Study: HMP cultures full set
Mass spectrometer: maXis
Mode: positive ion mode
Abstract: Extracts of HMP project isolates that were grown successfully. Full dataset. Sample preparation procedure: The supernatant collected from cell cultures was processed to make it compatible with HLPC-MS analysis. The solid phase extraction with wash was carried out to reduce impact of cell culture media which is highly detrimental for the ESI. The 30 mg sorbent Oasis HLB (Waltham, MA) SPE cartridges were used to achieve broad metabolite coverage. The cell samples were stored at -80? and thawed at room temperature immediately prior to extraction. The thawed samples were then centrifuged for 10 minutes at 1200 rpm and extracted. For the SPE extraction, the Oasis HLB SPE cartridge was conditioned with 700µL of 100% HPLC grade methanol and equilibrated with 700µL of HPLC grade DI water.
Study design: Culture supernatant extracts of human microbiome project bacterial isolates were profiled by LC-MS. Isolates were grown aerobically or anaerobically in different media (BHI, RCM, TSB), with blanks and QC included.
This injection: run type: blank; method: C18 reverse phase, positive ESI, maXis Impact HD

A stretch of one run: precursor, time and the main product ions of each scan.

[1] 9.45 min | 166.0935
120.0783 | 100.0
124.0869 | 99.4
125.0803 | 39.5
123.0941 | 35.4
138.1114 | 20.5
148.0848 | 17.4
83.0551 | 16.4
121.0777 | 16.4
107.0593 | 14.9
95.0603 | 12.8
139.1213 | 12.3
82.0529 | 10.3
93.0651 | 9.7
79.0534 | 9.2
122.0992 | 7.7

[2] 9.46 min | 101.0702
101.0700 | 100.0
100.0721 | 21.9

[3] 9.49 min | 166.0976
166.1011 | 100.0
120.0841 | 48.5
148.0954 | 29.2
83.0619 | 18.8
124.0829 | 13.9
126.0878 | 13.4

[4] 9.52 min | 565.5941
282.2933 | 100.0
565.5958 | 89.0
310.3263 | 83.4
327.3531 | 32.6
299.3186 | 31.0
309.3425 | 24.9
281.3086 | 21.5
311.3291 | 18.6
283.2948 | 10.6
328.3538 | 8.8
300.3217 | 5.9
284.2959 | 3.9

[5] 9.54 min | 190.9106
166.1070 | 100.0
168.1175 | 62.7
181.1152 | 62.7
189.1326 | 59.6
163.1032 | 57.5
174.1007 | 46.8
172.1200 | 43.6
148.1285 | 41.5
165.1184 | 41.5
178.1526 | 38.3
184.1524 | 38.3
107.9721 | 33.0

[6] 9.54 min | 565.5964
310.3255 | 100.0
282.2931 | 96.0
565.5964 | 49.8
299.3216 | 41.4
327.3537 | 36.3
281.3109 | 23.9
283.2946 | 22.8
309.3419 | 22.2
311.3268 | 19.3
300.3217 | 9.4
328.3532 | 7.6
284.2991 | 5.2

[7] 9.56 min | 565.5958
282.2926 | 100.0
310.3264 | 94.7
565.5959 | 62.2
327.3534 | 28.8
299.3205 | 27.6
281.3083 | 20.2
309.3409 | 18.6
311.3278 | 17.8
283.2970 | 16.4
300.3241 | 6.7
328.3554 | 5.4
312.3300 | 3.1

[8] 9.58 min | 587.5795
587.5787 | 100.0
565.5965 | 11.8
566.5923 | 2.8
282.2919 | 1.9
190.9113 | 1.8
211.1496 | 1.0
226.9591 | 0.9
288.6916 | 0.8
465.2745 | 0.8
279.9111 | 0.8
390.2555 | 0.8
183.1669 | 0.8
231.1374 | 0.8
231.1863 | 0.8
565.4804 | 0.8
191.1070 | 0.7
192.1874 | 0.7
82.9511 | 0.7

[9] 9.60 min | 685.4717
685.4723 | 100.0
282.2930 | 12.2
682.6681 | 11.1
588.5776 | 8.6
197.1317 | 6.2
279.2069 | 6.0
243.0219 | 5.7
310.3251 | 5.7
675.4187 | 5.7
275.1663 | 5.5
446.8005 | 5.5
626.1854 | 5.3
528.3184 | 4.9
638.3857 | 4.9
682.6304 | 4.9
133.9904 | 4.7
267.0944 | 4.7
522.0153 | 4.7

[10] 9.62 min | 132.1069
132.1072 | 100.0
86.0997 | 76.8
92.9530 | 62.5
88.0077 | 58.9

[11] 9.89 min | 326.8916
90.9809 | 100.0
158.9717 | 34.6
325.3394 | 20.5
310.1470 | 18.2
325.1853 | 13.4
166.0957 | 10.6
229.1685 | 10.3
230.9042 | 10.3
324.3292 | 10.3
325.1409 | 8.9
189.0801 | 8.6
190.9157 | 8.2
159.0955 | 7.9
270.1377 | 7.5
264.1356 | 6.5
267.9994 | 6.5
244.1315 | 6.2
287.0071 | 6.2

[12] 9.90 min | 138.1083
138.1080 | 100.0
122.0727 | 10.8
122.1015 | 10.8
97.0772 | 10.5
123.0738 | 7.6
120.0604 | 4.8
